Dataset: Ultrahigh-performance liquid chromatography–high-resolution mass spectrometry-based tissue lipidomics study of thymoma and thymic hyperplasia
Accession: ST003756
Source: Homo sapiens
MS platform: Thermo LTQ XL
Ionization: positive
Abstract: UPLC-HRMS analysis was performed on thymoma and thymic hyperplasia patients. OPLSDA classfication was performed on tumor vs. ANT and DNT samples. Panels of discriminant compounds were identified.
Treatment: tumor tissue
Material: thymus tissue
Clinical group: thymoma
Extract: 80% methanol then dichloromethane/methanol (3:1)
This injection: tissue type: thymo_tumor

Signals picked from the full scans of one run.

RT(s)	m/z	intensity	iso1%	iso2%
918	579.580	1.9e4	44	-
918	817.714	1.3e4	62	-
919	878.742	2.6e4	66	-
919	863.750	2.2e4	-	-
919	836.731	1.5e4	-	-
919	724.642	1.1e4	63	-
920	830.699	3.8e4	56	-
920	103.645	2.6e4	-	-
920	995.864	1.2e4	41	-
920	103.756	1.1e4	-	-
920	909.712	1.0e4	60	-
920	106.536	1.0e4	-	-
920	750.657	8.4e3	41	-
920	100.530	7.7e3	-	-
921	856.713	3.2e4	59	-
921	596.596	2.6e4	32	-
921	1020.876	1.8e4	54	27
921	875.654	1.5e4	-	-
921	966.830	1.1e4	69	-
921	934.828	8.1e3	-	-
922	636.627	3.5e4	39	-
922	880.713	3.2e4	47	21
922	861.734	1.4e4	-	-
922	992.845	1.3e4	74	-
922	668.653	1.1e4	52	-
923	994.861	2.4e4	-	-
923	804.681	1.1e4	43	-
923	724.525	9.9e3	42	-
924	818.588	2.9e4	46	-
924	565.564	2.1e4	37	-
924	760.642	1.7e4	51	-
924	935.727	8.0e3	-	-
925	670.633	7.7e4	41	6
925	647.556	1.2e4	42	-
925	104.758	9.0e3	-	-
926	101.644	1.7e4	-	-
926	964.793	1.2e4	80	-
926	196.805	9.6e3	-	-
926	985.824	8.1e3	-	-
927	860.731	2.9e4	-	-
